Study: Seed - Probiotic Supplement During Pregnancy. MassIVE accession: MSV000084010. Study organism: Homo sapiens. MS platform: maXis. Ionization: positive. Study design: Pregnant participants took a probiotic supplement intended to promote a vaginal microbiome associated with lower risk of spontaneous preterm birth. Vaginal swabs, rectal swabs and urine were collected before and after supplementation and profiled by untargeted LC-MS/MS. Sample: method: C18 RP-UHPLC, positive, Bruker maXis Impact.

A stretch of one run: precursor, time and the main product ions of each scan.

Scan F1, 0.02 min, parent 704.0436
[602.0231,11] [644.0145,100] [645.0055,14] [646.0131,4]

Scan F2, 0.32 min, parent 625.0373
[393.9709,3] [455.9864,2] [475.9941,3] [477.9901,5] [540.0070,12]
[558.0168,3] [622.0289,100] [623.0317,19]

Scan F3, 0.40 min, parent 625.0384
[393.9746,2] [475.9955,2] [477.9901,4] [540.0067,11] [558.0159,3]
[622.0291,100] [623.0311,19]

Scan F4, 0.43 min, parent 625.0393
[393.9721,3] [415.9727,2] [455.9900,2] [475.9934,3] [477.9908,5]
[540.0060,12] [558.0173,4] [622.0287,100] [623.0319,19]

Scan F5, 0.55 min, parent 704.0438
[602.0202,6] [644.0117,100] [645.0142,22] [685.9807,4]

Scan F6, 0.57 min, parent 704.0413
[602.0222,5] [644.0104,100] [645.0153,15]

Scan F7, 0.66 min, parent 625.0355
[393.9737,3] [455.9873,2] [475.9958,2] [477.9912,4] [540.0073,11]
[558.0181,4] [622.0289,100] [623.0320,21]

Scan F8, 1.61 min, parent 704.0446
[602.0265,9] [643.7037,4] [644.0090,100] [645.0091,13] [646.0178,5]
[685.9815,5]

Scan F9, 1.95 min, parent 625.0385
[393.9713,3] [413.9789,2] [455.9878,2] [475.9946,3] [477.9911,5]
[540.0065,12] [558.0179,4] [622.0292,100] [623.0322,18]

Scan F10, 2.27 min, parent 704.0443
[84.9599,5] [602.0124,4] [644.0114,100] [645.0140,12]

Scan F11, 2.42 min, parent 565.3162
[102.0928,7] [135.0009,5] [184.1684,10] [485.3584,100] [486.3575,23]
[565.3158,23]

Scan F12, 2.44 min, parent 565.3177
[102.0927,5] [184.1665,12] [302.1988,4] [485.3603,100] [486.3617,17]
[565.3150,16]

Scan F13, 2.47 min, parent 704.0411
[602.0279,8] [644.0089,100] [645.0139,16] [646.0061,4]

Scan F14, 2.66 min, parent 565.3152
[102.0920,10] [103.0961,4] [184.1703,6] [302.1953,8] [424.3128,2]
[467.3461,8] [485.3591,100] [486.3619,32] [487.3628,7] [565.3160,34]

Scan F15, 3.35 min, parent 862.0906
[90.9759,3] [159.0649,5] [181.0478,18] [241.0682,100] [242.0692,8]
[243.0717,5] [644.0098,19] [645.0193,5]

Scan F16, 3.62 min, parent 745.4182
[743.4323,4] [745.4197,100]

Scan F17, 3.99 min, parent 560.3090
[557.3058,2] [560.3081,100]

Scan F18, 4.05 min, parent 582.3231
[581.3221,5] [582.3214,100]

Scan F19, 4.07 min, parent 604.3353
[133.0869,5] [604.3352,100]

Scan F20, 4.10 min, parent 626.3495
[290.9282,3] [291.9415,2] [478.9927,4] [541.0055,6] [542.0086,3]
[559.0228,3] [622.0292,6] [623.0314,100] [624.0333,28] [626.3517,25]

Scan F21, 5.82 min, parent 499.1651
[124.9906,32] [143.0016,24] [185.0112,22] [251.0621,12] [277.0739,15]
[437.1938,100] [438.1949,40] [453.1557,21] [471.1642,14] [499.1629,15]

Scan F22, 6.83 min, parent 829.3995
[133.0843,4] [455.1619,4] [793.4597,6] [793.9818,5] [794.4713,4]
[829.3987,100]

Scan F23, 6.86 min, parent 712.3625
[661.3950,11] [661.8975,16] [662.3965,5] [668.7349,3] [709.3575,4]
[709.8480,5] [710.3580,4] [712.3628,100]

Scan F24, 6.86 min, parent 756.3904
[133.0865,5] [705.4284,11] [705.9252,13] [706.4258,4] [753.3749,8]
[753.8444,4] [753.8883,5] [754.3868,5] [756.3923,100]

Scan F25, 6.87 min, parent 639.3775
[595.3551,5] [596.3558,4] [602.2969,4] [610.6922,4] [614.6534,6]
[614.9864,4] [615.3055,3] [637.3707,4] [637.7073,4] [639.3749,100]

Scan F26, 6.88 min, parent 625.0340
[331.9540,2] [393.9706,2] [455.9888,3] [475.9942,3] [477.9902,5]
[540.0065,12] [558.0190,4] [622.0290,100] [623.0305,19] [625.0332,5]

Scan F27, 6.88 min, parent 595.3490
[89.0590,5] [133.0858,5] [144.0752,4] [177.1132,4] [451.2397,3]
[565.9958,7] [566.3301,5] [593.3433,7] [593.6782,6] [595.3459,100]

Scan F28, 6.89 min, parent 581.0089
[166.0906,3] [291.2250,3] [551.3188,4] [551.6573,4] [551.9825,3]
[556.2935,3] [578.6624,8] [578.9980,8] [579.3402,3] [581.0054,100]

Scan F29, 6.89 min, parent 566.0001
[89.0625,2] [121.0637,3] [133.0849,3] [233.0740,3] [287.1450,2]
[451.2354,3] [452.2367,2] [563.9914,7] [564.3224,8] [565.9963,100]

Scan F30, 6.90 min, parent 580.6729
[133.0863,3] [177.1141,2] [271.1536,3] [407.2047,2] [495.2531,2]
[536.9888,2] [566.3295,2] [578.6677,4] [578.9991,7] [580.6714,100]

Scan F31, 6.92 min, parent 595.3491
[121.0657,6] [133.0865,7] [551.3165,5] [551.6558,8] [593.6754,3]
[595.3507,100]

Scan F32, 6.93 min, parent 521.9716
[121.0698,3] [133.0873,4] [165.0942,3] [247.2059,3] [271.1526,4]
[407.2074,5] [471.2526,3] [519.9637,19] [520.3000,11] [521.9694,100]

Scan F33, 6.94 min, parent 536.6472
[121.0670,4] [133.0873,4] [166.0936,4] [407.2039,4] [451.2330,5]
[463.2442,4] [495.2536,4] [534.6380,18] [534.9795,10] [536.6443,100]

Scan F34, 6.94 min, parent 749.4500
[89.0616,1] [133.0851,2] [144.0767,1] [163.1095,1] [166.0907,1]
[177.1107,1] [247.2071,2] [291.2373,1] [746.9485,1] [749.4475,100]

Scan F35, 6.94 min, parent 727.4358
[89.0616,1] [102.0686,1] [133.0862,3] [165.0912,1] [177.1116,1]
[247.2085,2] [291.2330,1] [724.4214,1] [724.9336,1] [727.4345,100]

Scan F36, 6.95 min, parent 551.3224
[549.3123,9] [551.3271,100]

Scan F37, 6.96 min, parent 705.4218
[89.0608,1] [121.0652,1] [133.0867,2] [177.1129,1] [247.2090,1]
[291.2338,1] [644.0135,1] [662.3691,1] [702.4199,1] [705.4212,100]

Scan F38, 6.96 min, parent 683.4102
[89.0589,1] [121.0664,1] [133.0871,2] [177.1105,1] [247.2027,1]
[680.4041,1] [680.8973,1] [681.4059,1] [683.4079,100]

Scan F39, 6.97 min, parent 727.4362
[89.0606,1] [133.0867,2] [144.0774,2] [147.0832,1] [661.3970,1]
[661.8979,2] [662.3979,1] [690.8832,1] [724.4167,1] [727.4349,100]

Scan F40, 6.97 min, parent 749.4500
[133.0849,4] [146.0931,3] [177.1131,2] [188.1026,3] [683.4103,6]
[683.9031,2] [749.4492,100]

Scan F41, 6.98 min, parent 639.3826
[89.0593,1] [121.0658,1] [133.0864,1] [177.1128,1] [247.2061,1]
[596.3268,1] [636.3781,2] [636.8833,1] [637.3937,1] [639.3818,100]

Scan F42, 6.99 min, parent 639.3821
[121.0649,1] [133.0883,1] [177.1124,1] [199.0961,1] [331.1682,1]
[407.2072,1] [596.8417,1] [636.3793,1] [636.8847,1] [639.3819,100]

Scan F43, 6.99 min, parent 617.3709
[393.9687,3] [413.9773,4] [415.9731,2] [455.9887,3] [475.9929,3]
[477.9908,8] [540.0056,18] [558.0161,7] [614.8632,2] [617.3688,100]

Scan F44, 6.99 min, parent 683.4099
[89.0634,1] [559.3053,1] [617.3652,3] [681.9042,1] [683.4078,100]

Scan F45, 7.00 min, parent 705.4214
[89.0616,3] [247.2065,3] [639.3832,3] [644.0089,15] [645.0119,2]
[647.3576,2] [702.4015,4] [703.9168,2] [705.4219,100]

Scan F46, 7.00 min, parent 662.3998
[595.3778,4] [595.8484,5] [659.8895,5] [660.8914,6] [662.3972,100]

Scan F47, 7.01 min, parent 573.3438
[89.0600,1] [124.0800,1] [133.0867,1] [165.0919,1] [287.1481,1]
[301.1482,1] [419.2343,1] [570.8306,1] [571.3342,1] [573.3424,100]

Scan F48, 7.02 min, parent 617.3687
[331.9562,8] [393.9720,15] [413.9769,7] [415.9727,5] [455.9885,8]
[475.9944,11] [477.9894,18] [540.0053,51] [558.0209,16] [617.3694,100]

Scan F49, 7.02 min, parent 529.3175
[89.0596,2] [121.0659,1] [466.7468,1] [486.2535,2] [526.2998,4]
[529.3156,100]

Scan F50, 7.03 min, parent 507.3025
[133.0867,3] [247.2045,2] [504.7999,2] [507.3035,100]

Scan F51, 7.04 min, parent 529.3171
[121.0648,2] [133.0868,2] [247.2062,3] [259.1157,1] [463.2468,1]
[486.2591,2] [526.3037,4] [526.8102,2] [527.3062,1] [529.3158,100]

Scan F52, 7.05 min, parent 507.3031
[177.1129,2] [243.1239,1] [375.1949,2] [504.2945,4] [504.7967,3]
[505.2878,2] [505.8004,2] [507.3038,100]

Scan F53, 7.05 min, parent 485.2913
[121.0633,3] [482.2814,4] [482.7824,4] [485.2896,100]

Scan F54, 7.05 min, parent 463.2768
[89.0600,5] [121.0645,6] [460.2670,5] [463.2770,100]

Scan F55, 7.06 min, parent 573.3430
[570.6661,8] [571.8278,5] [573.3434,100]

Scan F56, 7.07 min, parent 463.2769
[199.0956,5] [460.2671,7] [460.7586,10] [463.2771,100]

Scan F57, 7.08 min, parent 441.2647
[121.0644,10] [240.1125,9] [438.2563,13] [438.7514,11] [441.2654,100]

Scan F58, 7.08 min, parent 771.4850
[734.4520,1] [771.4865,100]

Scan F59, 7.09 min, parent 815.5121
[815.2948,1] [815.5118,100]

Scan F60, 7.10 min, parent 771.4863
[771.4861,100]

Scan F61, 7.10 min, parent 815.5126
[814.4812,1] [815.5121,100]

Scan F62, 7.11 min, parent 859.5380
[857.5283,4] [859.5399,100]

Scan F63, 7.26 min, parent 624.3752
[393.9730,2] [475.9944,2] [477.9893,4] [540.0059,10] [558.0204,3]
[622.0288,100]

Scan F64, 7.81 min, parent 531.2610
[319.1091,4] [375.1729,12] [376.1728,6] [531.2601,100]

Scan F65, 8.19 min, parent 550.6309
[419.1878,8] [550.6278,100]

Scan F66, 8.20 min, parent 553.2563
[419.1862,7] [420.1841,2] [550.6265,13] [551.6324,4] [553.2548,100]

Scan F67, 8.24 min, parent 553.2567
[419.1851,7] [550.6302,14] [551.6354,8] [553.2564,100]

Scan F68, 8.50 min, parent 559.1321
[559.1309,100]

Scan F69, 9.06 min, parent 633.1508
[184.8871,1] [633.1518,100]

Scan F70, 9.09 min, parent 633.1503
[223.0635,2] [356.0612,2] [357.0685,3] [633.1498,100]

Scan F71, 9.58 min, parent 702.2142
[223.0641,54] [225.0409,22] [285.0088,26] [299.0596,50] [341.0172,30]
[355.0714,100] [356.0735,45] [359.0312,44] [371.1040,26] [429.0864,29]

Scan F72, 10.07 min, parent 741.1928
[147.0663,26] [149.0448,46] [239.0943,25] [281.0520,51] [299.0625,100]
[300.0641,30] [301.0598,22] [341.0213,30] [359.0306,43] [415.0383,30]

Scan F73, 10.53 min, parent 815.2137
[149.0460,22] [221.0837,29] [239.0944,23] [281.0527,36] [285.0110,18]
[299.0630,44] [355.0711,100] [356.0705,30] [357.0701,19] [415.0375,20]

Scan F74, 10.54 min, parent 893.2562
[223.0646,17] [281.0508,14] [299.0627,30] [341.0160,16] [355.0710,100]
[356.0702,34] [357.0694,19] [359.0284,29] [371.1017,29] [429.0874,21]

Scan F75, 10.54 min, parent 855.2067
[223.0629,8] [285.0121,10] [299.0673,10] [341.0199,8] [355.0695,36]
[356.0735,14] [357.0699,19] [359.0302,13] [360.0257,12] [855.2038,100]

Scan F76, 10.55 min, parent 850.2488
[223.0636,21] [285.0105,17] [299.0620,21] [341.0161,19] [355.0709,100]
[356.0684,39] [357.0681,20] [359.0281,24] [371.1021,29] [429.0903,16]

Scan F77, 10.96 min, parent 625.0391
[393.9719,2] [455.9875,2] [477.9900,4] [540.0060,11] [558.0174,3]
[622.0285,100] [623.0318,19]

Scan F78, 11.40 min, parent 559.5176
[559.1383,2] [559.3990,4] [559.5167,100]

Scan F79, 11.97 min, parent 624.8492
[393.9714,2] [475.9973,3] [477.9923,3] [540.0039,12] [558.0123,3]
[622.0275,100] [623.0333,17]
